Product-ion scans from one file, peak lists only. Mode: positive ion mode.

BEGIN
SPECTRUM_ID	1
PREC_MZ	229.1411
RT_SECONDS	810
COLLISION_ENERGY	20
       m/z     I(rel)
---------------------
   115.964          1
   166.000          1
   229.141        100
END

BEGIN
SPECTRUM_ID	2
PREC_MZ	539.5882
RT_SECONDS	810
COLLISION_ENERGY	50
       m/z     I(rel)
---------------------
    70.065        100
    71.068          3
   110.071         36
   127.087         14
   155.081          7
   185.092          4
   213.087          8
   263.139          6
   310.139          4
END

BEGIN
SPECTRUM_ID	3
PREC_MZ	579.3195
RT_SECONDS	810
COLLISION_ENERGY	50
       m/z     I(rel)
---------------------
    70.065         15
    72.081         48
    84.045         29
    84.081         46
    86.097         54
   129.102        100
   130.050         22
   130.065         43
   147.077         26
   159.092         22
   225.102         16
   240.135         29
   269.140         30
   270.124         35
END

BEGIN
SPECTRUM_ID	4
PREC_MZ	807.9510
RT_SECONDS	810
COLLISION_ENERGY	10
       m/z     I(rel)
---------------------
   807.950        100
END

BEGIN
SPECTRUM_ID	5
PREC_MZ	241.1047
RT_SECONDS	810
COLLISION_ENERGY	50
       m/z     I(rel)
---------------------
    55.054         24
    55.935         34
    56.942         17
    56.965        100
    60.044         17
    72.937         41
    84.960         41
    90.948         42
   115.979         22
   131.974         96
   149.985         53
   176.938         21
   176.981         18
   199.997         19
END

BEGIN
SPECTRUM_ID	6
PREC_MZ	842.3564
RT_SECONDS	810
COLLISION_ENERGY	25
       m/z     I(rel)
---------------------
    70.066         26
   136.076        100
   171.113         48
   199.108         56
   245.077         23
   261.124         22
   332.160         28
   350.134         21
   362.171         74
   433.208         64
   447.187         31
   548.235         55
   677.277         25
   842.357         28
END

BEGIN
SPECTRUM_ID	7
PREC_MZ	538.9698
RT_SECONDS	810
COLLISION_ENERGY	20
       m/z     I(rel)
---------------------
    86.097        100
    87.100          5
   132.102         41
   173.128         16
   201.124         27
   229.118          4
   247.129         33
   248.133          3
   284.160          6
   495.271          3
   526.963          3
   527.297          3
   538.969          6
END

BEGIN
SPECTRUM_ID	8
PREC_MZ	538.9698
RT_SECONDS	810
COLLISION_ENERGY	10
       m/z     I(rel)
---------------------
    86.097          5
   132.102          6
   201.124          3
   247.129          6
   495.271          1
   495.606          1
   526.963          3
   527.297          3
   527.632          1
   532.966          5
   533.300          5
   533.635          2
   533.966          1
   538.970        100
END

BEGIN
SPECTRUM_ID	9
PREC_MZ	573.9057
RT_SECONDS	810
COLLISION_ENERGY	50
       m/z     I(rel)
---------------------
    70.065         14
    84.045         11
    84.081         28
    86.097        100
   102.055         10
   110.072         56
   129.102         26
   132.102         11
   136.076         11
   141.102          8
   157.134          8
   169.097          8
   201.124          6
   209.104          5
END

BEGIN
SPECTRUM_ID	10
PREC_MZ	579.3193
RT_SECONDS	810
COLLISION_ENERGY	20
       m/z     I(rel)
---------------------
   147.077        100
   246.145         25
   287.150         43
   298.119         26
   315.145         60
   369.156         30
   374.240         27
   386.182         31
   426.177         66
   503.282         65
   539.261         41
   570.314         76
   570.815         42
   579.319         36
END

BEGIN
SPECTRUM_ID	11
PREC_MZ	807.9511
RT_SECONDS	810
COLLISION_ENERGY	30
       m/z     I(rel)
---------------------
    74.060         28
    86.097         95
   129.102         25
   132.102         19
   169.097         19
   173.129         22
   187.144         25
   201.124         31
   215.139         20
   247.129         20
   266.150         19
   284.161        100
   302.171         31
   657.344         26
END

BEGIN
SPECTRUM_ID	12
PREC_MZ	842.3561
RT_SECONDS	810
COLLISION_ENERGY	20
       m/z     I(rel)
---------------------
   136.076         20
   171.113          8
   199.108         16
   245.077          7
   332.160          7
   362.171         34
   433.208         39
   447.188          7
   479.176          7
   548.235         36
   644.255          6
   659.266          7
   677.278         33
   842.356        100
END

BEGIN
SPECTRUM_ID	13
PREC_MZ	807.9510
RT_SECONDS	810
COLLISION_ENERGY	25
       m/z     I(rel)
---------------------
    86.097         31
   132.102         11
   201.124         16
   247.129         11
   284.161         47
   302.171         22
   358.161          8
   387.260          8
   397.245         13
   657.344         30
   658.348         10
   742.404         15
   742.905         11
   807.950        100
END

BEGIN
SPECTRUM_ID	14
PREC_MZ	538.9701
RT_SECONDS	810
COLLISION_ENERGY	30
       m/z     I(rel)
---------------------
    74.060          3
    86.097        100
    87.100          5
   129.102          5
   132.102         19
   173.129         12
   187.144          8
   189.087          4
   201.124         13
   215.139          4
   247.129         11
   284.161         10
END

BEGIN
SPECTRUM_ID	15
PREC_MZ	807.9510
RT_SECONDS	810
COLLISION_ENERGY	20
       m/z     I(rel)
---------------------
    86.097          1
   284.161          3
   302.171          1
   397.245          1
   657.344          5
   658.348          1
   684.889          2
   685.391          2
   742.404          4
   742.905          3
   751.410          1
   798.948          1
   799.447          1
   807.950        100
END

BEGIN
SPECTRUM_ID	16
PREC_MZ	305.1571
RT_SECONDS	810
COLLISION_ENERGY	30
       m/z     I(rel)
---------------------
    84.959          1
   253.880          1
   305.157        100
END

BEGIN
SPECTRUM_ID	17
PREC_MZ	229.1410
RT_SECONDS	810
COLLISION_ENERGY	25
       m/z     I(rel)
---------------------
    84.960          1
    85.028          1
   115.964          1
   121.973          1
   229.141        100
END

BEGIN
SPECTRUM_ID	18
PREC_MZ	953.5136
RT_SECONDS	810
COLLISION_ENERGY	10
       m/z     I(rel)
---------------------
   428.250          1
   953.513        100
END

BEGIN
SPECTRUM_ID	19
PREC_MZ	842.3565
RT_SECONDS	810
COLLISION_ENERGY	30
       m/z     I(rel)
---------------------
    70.065         44
   136.076        100
   171.113         49
   199.108         41
   233.129         29
   245.077         17
   261.124         28
   332.160         21
   344.160         20
   350.135         14
   362.171         34
   433.208         17
   447.188         21
   548.234         15
END

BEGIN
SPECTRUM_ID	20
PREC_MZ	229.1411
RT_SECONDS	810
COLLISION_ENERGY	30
       m/z     I(rel)
---------------------
    56.965          2
    72.080          1
    84.959          2
    85.028          2
    86.032          1
    88.952          2
    91.054          1
   115.964          1
   119.975          1
   121.972          1
   133.974          1
   134.012          1
   182.926          1
   229.141        100
END

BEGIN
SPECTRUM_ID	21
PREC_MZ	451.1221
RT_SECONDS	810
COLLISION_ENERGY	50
       m/z     I(rel)
---------------------
    72.081         11
   110.071         21
   142.939         41
   151.034          7
   195.060         15
   239.087         19
   243.120          7
   265.102          9
   283.113         14
   287.147         10
   331.173        100
   332.176         11
   371.165         15
   451.122         47
END

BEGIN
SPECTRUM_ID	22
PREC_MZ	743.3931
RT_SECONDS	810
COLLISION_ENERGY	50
       m/z     I(rel)
---------------------
    70.065        100
    72.081         11
    84.081          7
    86.096         24
   101.071          6
   110.071          7
   127.087         14
   129.066          9
   129.102          6
   155.081         37
   169.133          5
   173.128          8
   197.128          7
   226.118          7
END

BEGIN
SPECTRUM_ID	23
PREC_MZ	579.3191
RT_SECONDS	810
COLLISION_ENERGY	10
       m/z     I(rel)
---------------------
   147.076          4
   190.030          4
   246.145          1
   315.145          1
   344.182          1
   413.266          1
   457.266          6
   503.283          2
   539.261          1
   570.313          5
   570.810          4
   571.309          1
   579.319        100
END

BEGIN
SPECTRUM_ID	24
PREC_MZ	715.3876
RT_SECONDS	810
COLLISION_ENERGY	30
       m/z     I(rel)
---------------------
    70.064         81
    72.080         66
   155.081         22
   169.133         50
   173.128        100
   197.128         56
   201.123         95
   228.133         43
   254.149         29
   296.196         18
   300.191         22
   420.234         18
   428.250         17
   455.753         17
END

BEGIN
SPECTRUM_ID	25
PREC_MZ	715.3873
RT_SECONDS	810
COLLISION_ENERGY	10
       m/z     I(rel)
---------------------
   173.128          4
   201.122         11
   274.091          1
   292.102          1
   300.191          2
   428.249          2
   491.271          3
   491.773          1
   519.782          5
   520.283          3
   607.664          3
   607.998          3
   608.331          1
   715.387        100
END

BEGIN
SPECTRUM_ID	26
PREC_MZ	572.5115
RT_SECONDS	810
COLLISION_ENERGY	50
       m/z     I(rel)
---------------------
    70.065        100
    72.080         44
    84.080          5
   101.071          8
   110.071          6
   115.086          6
   127.086         10
   129.102          8
   155.081         14
   169.133         16
   173.128         25
   197.128          6
   201.123         11
   228.134          5
END

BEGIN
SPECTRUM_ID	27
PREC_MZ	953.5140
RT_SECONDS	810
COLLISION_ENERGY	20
       m/z     I(rel)
---------------------
    72.080         12
   101.070         11
   173.128         39
   201.123        100
   228.134         67
   300.191         48
   317.218         18
   428.250         57
   429.253         11
   763.397         12
   811.099         11
   811.433         15
   811.768         10
   953.514         33
END

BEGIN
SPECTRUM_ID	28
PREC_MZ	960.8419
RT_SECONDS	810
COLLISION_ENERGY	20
       m/z     I(rel)
---------------------
    72.081          2
    80.948          4
   173.128          3
   201.123          6
   228.134          6
   256.166          3
   428.250          3
   763.396          2
   932.500          2
   946.497          3
   946.830          4
   947.159          6
   947.494          3
   960.841        100
END

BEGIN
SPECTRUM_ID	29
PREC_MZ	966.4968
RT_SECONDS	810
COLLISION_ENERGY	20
       m/z     I(rel)
---------------------
   101.071          4
   173.128          7
   201.123         15
   228.135         12
   300.192          7
   428.250          8
   951.485         10
   951.821         13
   952.154         11
   952.487          5
   956.160          5
   956.495          6
   956.826          5
   966.497        100
END

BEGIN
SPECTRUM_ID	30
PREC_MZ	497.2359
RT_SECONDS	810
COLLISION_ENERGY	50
       m/z     I(rel)
---------------------
    70.065         19
    84.081         15
    86.097         62
   104.107         44
   110.071         17
   125.000         13
   163.028         56
   181.038         21
   184.074         57
   189.043         21
   207.054        100
   233.070         65
   251.080         64
   277.096         41
END

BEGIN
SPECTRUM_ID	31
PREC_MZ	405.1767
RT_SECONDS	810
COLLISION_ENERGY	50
       m/z     I(rel)
---------------------
    70.064         22
    80.947          4
    84.044          8
    84.959          4
    86.059         34
   101.070          4
   120.044         17
   121.028         48
   148.075          4
   160.075        100
   161.078          7
   176.070         43
   204.065         11
   221.091         10
END

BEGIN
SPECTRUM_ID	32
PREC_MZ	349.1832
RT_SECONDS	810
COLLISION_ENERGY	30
       m/z     I(rel)
---------------------
    70.065         10
   120.081          1
   157.097          6
   185.092          1
   263.139          6
   349.183        100
END

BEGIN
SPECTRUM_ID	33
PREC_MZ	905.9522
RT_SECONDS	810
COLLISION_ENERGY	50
       m/z     I(rel)
---------------------
    70.065        100
    84.044         12
    86.096         11
    98.060         12
   102.054          8
   112.086          9
   136.075         24
   157.097          9
   165.054         10
   167.081         10
   182.081         19
   183.149          9
   185.092         10
   231.097         10
END

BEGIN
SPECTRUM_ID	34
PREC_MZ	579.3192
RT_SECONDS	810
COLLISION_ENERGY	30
       m/z     I(rel)
---------------------
    72.081         43
    86.097         39
   129.103        100
   130.065         51
   147.077         80
   240.134         47
   246.145         42
   270.124         59
   287.151         74
   298.119         43
   369.156         52
   374.240         41
   426.177         57
   503.282         43
END

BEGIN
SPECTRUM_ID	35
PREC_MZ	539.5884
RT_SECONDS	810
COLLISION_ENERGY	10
       m/z     I(rel)
---------------------
   178.246          1
   539.588        100
END

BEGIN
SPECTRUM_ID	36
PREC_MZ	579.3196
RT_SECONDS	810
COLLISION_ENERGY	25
       m/z     I(rel)
---------------------
   129.103         45
   130.065         34
   147.077        100
   246.145         39
   270.124         33
   287.151         81
   298.119         51
   315.145         60
   369.156         49
   374.240         34
   426.177         94
   503.283         78
   539.261         32
   570.314         56
END

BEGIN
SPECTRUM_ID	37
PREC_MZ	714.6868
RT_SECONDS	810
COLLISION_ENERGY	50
       m/z     I(rel)
---------------------
    70.066        100
    84.045         25
    84.081          9
    86.097         36
    87.056          9
   101.071         19
   110.072         24
   129.103         12
   136.076         30
   141.103          7
   173.129         83
   201.124         18
   233.129         28
   261.124         10
END

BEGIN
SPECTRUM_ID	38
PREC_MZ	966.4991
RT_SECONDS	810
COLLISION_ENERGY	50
       m/z     I(rel)
---------------------
    70.065         46
    72.081        100
    84.045         21
   101.071         20
   110.071          9
   117.102         11
   127.087          6
   129.102         39
   155.081         21
   157.097         17
   169.134          6
   173.128         18
   201.123          7
   254.150          5
END

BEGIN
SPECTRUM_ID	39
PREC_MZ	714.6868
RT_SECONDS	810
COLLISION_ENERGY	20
       m/z     I(rel)
---------------------
   173.129         53
   174.132          4
   201.124        100
   202.127          9
   227.139          5
   272.161         55
   273.165          7
   624.302         15
   624.636         14
   624.970          7
   647.981          7
   648.315          8
   648.649          5
END

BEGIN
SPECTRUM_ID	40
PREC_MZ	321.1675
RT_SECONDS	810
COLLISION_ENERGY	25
       m/z     I(rel)
---------------------
    60.044          1
    70.065         16
    90.976          1
   112.087          2
   120.081          6
   132.987          1
   252.873          2
   254.161          2
   273.146          3
   277.095          1
   291.157         15
   292.160          2
   303.141          1
   321.167        100
END

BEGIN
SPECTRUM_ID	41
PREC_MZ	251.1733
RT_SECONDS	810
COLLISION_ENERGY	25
       m/z     I(rel)
---------------------
    56.965         10
    58.065         16
    80.948         18
    84.960         24
   104.107         19
   193.083         10
   203.939         15
   204.938         10
   204.958         29
   210.951         25
   227.954         28
   228.951         11
   232.928         13
   251.173        100
END

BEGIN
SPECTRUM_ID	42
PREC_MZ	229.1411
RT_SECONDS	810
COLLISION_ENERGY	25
       m/z     I(rel)
---------------------
    85.029         49
    86.032         23
    91.956          7
   114.972         12
   115.964          9
   119.975         15
   120.975          7
   121.973         21
   145.134          7
   163.940         13
   181.951         12
   182.953          8
   224.898         11
   229.141        100
END

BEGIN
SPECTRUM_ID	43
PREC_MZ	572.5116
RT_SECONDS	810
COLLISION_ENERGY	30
       m/z     I(rel)
---------------------
    70.065         96
    72.080        100
   101.071         13
   127.086         11
   155.081         27
   169.133         41
   173.128         63
   197.128         36
   200.103         15
   201.123         41
   226.155         11
   228.134         26
   254.150         25
   428.250         12
END

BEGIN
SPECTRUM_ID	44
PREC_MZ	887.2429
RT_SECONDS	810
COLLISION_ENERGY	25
       m/z     I(rel)
---------------------
    70.062         38
    72.078          8
   136.073         56
   165.052         20
   182.078        100
   183.082          9
   193.094         17
   202.080          9
   239.100         63
   240.104          6
   259.101         17
   296.122         16
   353.143         14
   440.176         25
END

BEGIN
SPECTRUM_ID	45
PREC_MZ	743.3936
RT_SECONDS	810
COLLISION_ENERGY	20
       m/z     I(rel)
---------------------
    70.065          3
    72.081          2
    80.948          2
   186.076          3
   204.087          4
   274.092          9
   283.140          3
   292.103          2
   370.172          3
   465.246          5
   483.257          5
   612.298         10
   725.383          2
   743.393        100
END

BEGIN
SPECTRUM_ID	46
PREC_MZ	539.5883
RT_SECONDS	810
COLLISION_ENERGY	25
       m/z     I(rel)
---------------------
    70.065        100
   110.071         28
   127.087         18
   155.081         34
   213.087          5
   263.139         76
   264.142         11
   310.140          5
   379.677          4
   464.215          4
   488.229         21
   488.564         15
   488.898          4
   539.588          8
END

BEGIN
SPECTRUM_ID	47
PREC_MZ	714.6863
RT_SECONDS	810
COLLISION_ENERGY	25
       m/z     I(rel)
---------------------
    70.066         13
    86.097          6
   141.103          5
   169.097          5
   173.129         68
   174.132          5
   187.071          5
   201.124        100
   202.127          8
   227.139          3
   233.129         10
   261.124          7
   272.161         28
   332.161          5
END

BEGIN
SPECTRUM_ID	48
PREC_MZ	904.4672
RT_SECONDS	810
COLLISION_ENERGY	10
       m/z     I(rel)
---------------------
   904.466        100
END

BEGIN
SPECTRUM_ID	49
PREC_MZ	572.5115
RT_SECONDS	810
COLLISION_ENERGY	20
       m/z     I(rel)
---------------------
    70.065         41
    72.081        100
   169.133         24
   173.128         68
   197.128         27
   201.123         59
   228.134         30
   254.150         25
   325.223         21
   353.218         23
   420.234         22
   428.250         24
   455.753         26
   456.253         21
END

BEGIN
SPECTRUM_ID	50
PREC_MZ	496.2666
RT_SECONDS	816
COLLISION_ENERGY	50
       m/z     I(rel)
---------------------
    70.065         19
    74.060         10
    84.045         15
    84.081         27
    86.097        100
   102.055          9
   110.071         47
   129.102         30
   132.102         10
   169.097          9
   184.073          8
   223.155          9
   251.150          9
   368.156         10
END

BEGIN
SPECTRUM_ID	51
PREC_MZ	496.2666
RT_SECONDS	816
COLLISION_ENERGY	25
       m/z     I(rel)
---------------------
    70.065          3
    74.060          4
    86.097        100
    87.100          5
    88.039          4
   102.055          4
   110.071          5
   129.102          8
   132.102         26
   201.124          4
   203.103          6
   231.098          4
   247.129          7
   368.156          7
END

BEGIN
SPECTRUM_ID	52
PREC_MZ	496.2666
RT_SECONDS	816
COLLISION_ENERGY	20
       m/z     I(rel)
---------------------
    86.097        100
    87.100          5
   132.102         32
   231.098          3
   247.129         10
   368.156          3
   463.493          4
   463.743          4
END

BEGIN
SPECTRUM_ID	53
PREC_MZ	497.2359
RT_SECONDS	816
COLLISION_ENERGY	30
       m/z     I(rel)
---------------------
   104.106          1
   184.073          1
   233.069          1
   251.079          1
   277.095          4
   303.111          2
   321.122          1
   347.138          1
   409.174          1
   453.200          2
   497.235        100
END

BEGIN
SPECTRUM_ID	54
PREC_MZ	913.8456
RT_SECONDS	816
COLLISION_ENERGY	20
       m/z     I(rel)
---------------------
    72.081         14
   101.071         11
   173.128         41
   201.123        100
   202.127          8
   228.134         69
   300.192         47
   317.218         18
   428.250         54
   429.253         11
   703.895         14
   704.397         10
   771.765          9
   913.845         15
END

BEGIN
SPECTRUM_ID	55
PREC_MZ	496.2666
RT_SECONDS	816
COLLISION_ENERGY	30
       m/z     I(rel)
---------------------
    70.065          7
    74.060          5
    84.045          5
    84.081          5
    86.097        100
    87.100          5
    88.039          5
   102.055          8
   110.071         10
   129.102         12
   132.102         19
   203.103          7
   251.150          6
   368.156         10
END

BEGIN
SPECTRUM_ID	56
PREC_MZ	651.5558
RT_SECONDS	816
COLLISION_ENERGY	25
       m/z     I(rel)
---------------------
    70.065         46
    99.055          5
   102.055         12
   117.066          8
   120.081         51
   121.084          4
   127.050         10
   145.061         11
   185.092          8
   203.103        100
   204.106          8
   217.082          4
   256.093         11
   350.171          5
END

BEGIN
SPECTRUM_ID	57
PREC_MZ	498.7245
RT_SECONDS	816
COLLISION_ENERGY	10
       m/z     I(rel)
---------------------
   120.079          4
   166.085         39
   167.088          3
   313.154          4
   402.187          2
   407.180          4
   407.681          1
   416.185          6
   416.686          2
   489.719          4
   490.220          2
   498.724        100
END

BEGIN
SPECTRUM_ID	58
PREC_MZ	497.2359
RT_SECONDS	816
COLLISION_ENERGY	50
       m/z     I(rel)
---------------------
    56.964          9
   119.001         11
   137.011         11
   145.016          6
   163.027         64
   181.038         22
   189.043         28
   207.053        100
   233.069         79
   251.079         67
   259.085          7
   277.095         43
   321.122          9
   365.147          5
END

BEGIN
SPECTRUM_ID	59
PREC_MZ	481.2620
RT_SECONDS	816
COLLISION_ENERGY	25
       m/z     I(rel)
---------------------
   481.262        100
END

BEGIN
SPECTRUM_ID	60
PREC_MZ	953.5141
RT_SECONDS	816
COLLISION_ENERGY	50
       m/z     I(rel)
---------------------
    70.065        100
    72.080         71
    84.044         17
   101.071         21
   127.086         10
   129.102         11
   155.081         21
   157.097         15
   159.112         10
   167.081         15
   169.133         22
   173.128         86
   185.092         15
   201.123         30
END

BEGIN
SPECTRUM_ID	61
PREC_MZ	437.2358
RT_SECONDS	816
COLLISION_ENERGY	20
       m/z     I(rel)
---------------------
    80.948          1
   104.107          1
   437.236        100
END

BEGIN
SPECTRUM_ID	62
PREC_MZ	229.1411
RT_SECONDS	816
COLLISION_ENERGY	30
       m/z     I(rel)
---------------------
    56.964         13
    57.069          5
    72.080          5
    84.959         14
    88.952          9
    91.054          4
   102.970          5
   115.964          8
   119.975          7
   121.973          8
   133.974          7
   134.012          6
   182.926          6
   229.141        100
END

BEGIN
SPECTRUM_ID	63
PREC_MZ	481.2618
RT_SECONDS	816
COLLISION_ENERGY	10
       m/z     I(rel)
---------------------
   481.262        100
END

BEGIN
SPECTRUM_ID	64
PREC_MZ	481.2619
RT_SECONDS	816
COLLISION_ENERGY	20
       m/z     I(rel)
---------------------
   481.262        100
END

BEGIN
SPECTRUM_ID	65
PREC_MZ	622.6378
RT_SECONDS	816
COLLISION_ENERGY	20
       m/z     I(rel)
---------------------
    84.045         29
   102.055         23
   226.082        100
   244.093         44
   269.125         39
   297.119         78
   412.146         38
   499.178         32
   554.791         52
   555.292         29
   610.963         28
   618.820         76
   619.321         52
   622.637         22
END

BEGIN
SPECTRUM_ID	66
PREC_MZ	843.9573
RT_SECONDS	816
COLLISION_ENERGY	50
       m/z     I(rel)
---------------------
    70.065         83
    84.080         17
    86.096         14
   110.071        100
   129.102         10
   130.086          8
   147.112         11
   169.133         28
   183.149         15
   197.128         28
   235.119          7
   244.165         21
   310.212          9
   378.141         10
END

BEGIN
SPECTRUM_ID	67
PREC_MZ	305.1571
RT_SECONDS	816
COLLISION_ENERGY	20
       m/z     I(rel)
---------------------
   175.034          1
   305.157        100
END

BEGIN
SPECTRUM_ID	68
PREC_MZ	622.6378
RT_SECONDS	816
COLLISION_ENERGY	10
       m/z     I(rel)
---------------------
   226.082          1
   297.120          1
   412.147          1
   554.791          1
   610.631          3
   610.963          3
   611.298          2
   616.634         18
   616.969         17
   617.302          9
   617.636          3
   618.820          2
   619.321          1
   622.638        100
END

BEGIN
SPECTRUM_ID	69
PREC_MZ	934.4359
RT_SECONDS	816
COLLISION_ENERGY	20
       m/z     I(rel)
---------------------
   288.119         36
   316.114         39
   417.162         33
   470.224         37
   514.178         50
   532.188         52
   585.214         65
   603.225        100
   654.236         33
   672.247         76
   690.257         85
   714.294         48
   785.331         87
   803.341         55
END

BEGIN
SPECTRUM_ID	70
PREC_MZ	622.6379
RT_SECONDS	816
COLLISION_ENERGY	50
       m/z     I(rel)
---------------------
    70.065         17
    84.045        100
    86.097         84
   101.071         20
   102.055         28
   110.072         18
   141.066         12
   173.129         27
   181.061         23
   199.072         12
   207.124         13
   226.083         19
   235.119         23
   252.098         20
END

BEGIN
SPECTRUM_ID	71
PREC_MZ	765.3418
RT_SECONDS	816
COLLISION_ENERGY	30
       m/z     I(rel)
---------------------
    86.096         40
   120.080        100
   157.133         24
   173.092         25
   185.128         46
   201.087         46
   217.097         33
   233.165         20
   235.107         66
   244.092         30
   292.129         57
   320.124         35
   346.139         20
   405.213         41
END

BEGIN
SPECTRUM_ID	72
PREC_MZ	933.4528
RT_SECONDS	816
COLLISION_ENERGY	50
       m/z     I(rel)
---------------------
    70.066         62
    84.045        100
    86.097         95
   102.055         39
   110.072         66
   112.087         27
   166.061         24
   173.129         36
   181.061         34
   199.072         28
   207.124         32
   226.083         52
   235.119         73
   252.098         35
END

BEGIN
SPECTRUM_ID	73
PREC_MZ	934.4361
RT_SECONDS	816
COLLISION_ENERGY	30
       m/z     I(rel)
---------------------
    86.097         30
   189.087         26
   201.087         73
   217.082        100
   245.077         23
   256.093         32
   270.109         32
   274.104         27
   288.119         74
   298.104         22
   316.114         83
   367.125         21
   385.136         39
   514.178         22
END

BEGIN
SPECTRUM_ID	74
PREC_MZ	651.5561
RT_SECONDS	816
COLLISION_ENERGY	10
       m/z     I(rel)
---------------------
    70.065         31
   145.061          7
   203.103         91
   204.106          7
   350.170          3
   625.295          4
   625.546          3
   625.795          3
   647.053         32
   647.303         35
   647.554         26
   647.805         13
   648.057          3
   651.556        100
END

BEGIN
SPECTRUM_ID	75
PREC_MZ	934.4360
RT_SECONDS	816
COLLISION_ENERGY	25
       m/z     I(rel)
---------------------
   201.087         62
   217.082         72
   288.119         86
   316.114        100
   385.135         47
   387.151         41
   417.162         40
   470.224         36
   474.183         31
   514.178         58
   532.189         47
   585.214         46
   603.225         33
   672.247         42
END

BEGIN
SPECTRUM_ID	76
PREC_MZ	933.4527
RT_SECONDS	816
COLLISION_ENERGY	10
       m/z     I(rel)
---------------------
   924.943          1
   933.452        100
END

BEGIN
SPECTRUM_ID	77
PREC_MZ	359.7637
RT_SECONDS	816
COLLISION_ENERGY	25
       m/z     I(rel)
---------------------
   100.112         10
   128.070          3
   209.165          3
   210.149          3
   238.166          3
   287.719         10
   288.220          2
   293.185          4
   319.194          2
   342.245          5
   342.746          2
   351.250         23
   351.752          8
   359.763        100
END

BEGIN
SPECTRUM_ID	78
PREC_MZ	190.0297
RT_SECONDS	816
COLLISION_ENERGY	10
       m/z     I(rel)
---------------------
   149.023         43
   150.027          2
   166.988          2
   167.987          4
   190.030        100
END

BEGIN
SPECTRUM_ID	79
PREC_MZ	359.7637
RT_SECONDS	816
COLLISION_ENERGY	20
       m/z     I(rel)
---------------------
   100.112          1
   239.091          1
   317.838          1
   319.194          1
   335.849          1
   342.245          1
   351.250          6
   351.752          2
   359.763        100
END

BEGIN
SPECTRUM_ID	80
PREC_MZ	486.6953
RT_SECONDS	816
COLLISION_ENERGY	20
       m/z     I(rel)
---------------------
    86.097          4
   178.230          1
   189.087          1
   217.082          2
   378.658          2
   407.149          1
   430.154          8
   430.655          3
   471.690          1
   477.690          1
   486.695        100
END

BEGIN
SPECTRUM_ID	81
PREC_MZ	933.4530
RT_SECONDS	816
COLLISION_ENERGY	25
       m/z     I(rel)
---------------------
   226.083         55
   235.119         33
   244.093         69
   297.120         62
   315.130         30
   412.147         42
   430.157         27
   481.167         29
   499.178         54
   517.189         31
   681.320         93
   924.448         33
   924.947         34
   933.453        100
END

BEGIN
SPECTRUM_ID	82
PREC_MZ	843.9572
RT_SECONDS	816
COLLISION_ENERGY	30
       m/z     I(rel)
---------------------
    70.065         30
   110.071        100
   129.102         12
   147.112         11
   169.133         12
   197.128         13
   226.154         12
   244.165         69
   310.212         13
   325.187         17
   341.182         11
   358.208         14
   378.140         34
   396.151         53
END

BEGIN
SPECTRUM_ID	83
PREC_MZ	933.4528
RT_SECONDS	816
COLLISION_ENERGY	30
       m/z     I(rel)
---------------------
    84.045         30
    86.097         35
   102.055         34
   186.088         28
   226.083        100
   235.119         52
   244.093         90
   269.125         38
   274.104         30
   297.120         82
   412.147         37
   481.167         31
   499.178         47
   681.320         31
END

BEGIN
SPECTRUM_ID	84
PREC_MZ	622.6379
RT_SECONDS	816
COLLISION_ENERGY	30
       m/z     I(rel)
---------------------
    84.045         83
    86.097         65
   101.071         32
   102.055         49
   173.129         28
   181.061         26
   187.072         19
   199.072         22
   226.082        100
   244.093         31
   252.098         29
   269.125         24
   297.119         35
   349.114         36
END

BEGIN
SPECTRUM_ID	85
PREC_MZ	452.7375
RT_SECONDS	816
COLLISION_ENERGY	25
       m/z     I(rel)
---------------------
    70.065         63
   263.139        100
   264.143         14
   312.666          5
   321.672          7
   338.803         14
   340.799          6
   350.171          7
   361.193          6
   370.198          9
   392.815          7
   410.826          7
   428.799          8
   429.767         20
END

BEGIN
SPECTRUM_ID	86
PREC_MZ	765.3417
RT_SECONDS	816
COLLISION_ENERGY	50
       m/z     I(rel)
---------------------
    70.028          8
    84.044          6
    86.096         26
   102.055          6
   120.080        100
   127.050          5
   133.060          5
   169.060          5
   173.055         11
   173.092          6
   189.102          5
   199.071          6
   235.107         13
   241.118         12
END

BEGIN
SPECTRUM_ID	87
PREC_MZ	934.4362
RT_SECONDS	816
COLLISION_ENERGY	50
       m/z     I(rel)
---------------------
    60.045         37
    84.045         60
    86.097         46
   102.055         86
   126.055         46
   154.050         35
   155.082         32
   159.077         34
   171.077         35
   173.092         50
   189.087        100
   199.072         31
   201.087         36
   217.082         88
END

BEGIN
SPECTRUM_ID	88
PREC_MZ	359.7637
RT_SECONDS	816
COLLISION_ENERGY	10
       m/z     I(rel)
---------------------
   133.097          1
   239.091          1
   317.839          1
   318.877          1
   319.194          1
   335.849          1
   336.887          1
   341.305          1
   359.763        100
END

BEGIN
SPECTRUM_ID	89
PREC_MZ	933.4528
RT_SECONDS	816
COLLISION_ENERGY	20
       m/z     I(rel)
---------------------
   244.093          4
   297.120          4
   430.157          4
   499.178          3
   681.320         18
   682.323          6
   710.353          4
   718.878          5
   719.380          4
   745.871          4
   924.448         13
   924.948         14
   925.448          7
   933.452        100
END

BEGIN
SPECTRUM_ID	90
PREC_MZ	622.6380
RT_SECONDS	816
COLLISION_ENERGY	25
       m/z     I(rel)
---------------------
    84.045         47
    86.097         28
   102.055         34
   226.083        100
   244.093         36
   252.098         17
   269.125         30
   297.120         50
   349.114         28
   412.146         17
   554.791         26
   610.310         23
   618.820         39
   619.321         25
END

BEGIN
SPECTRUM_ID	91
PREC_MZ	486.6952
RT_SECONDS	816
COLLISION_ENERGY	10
       m/z     I(rel)
---------------------
   486.187          1
   486.349          1
   486.695        100
END

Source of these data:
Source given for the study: Homo sapiens
Data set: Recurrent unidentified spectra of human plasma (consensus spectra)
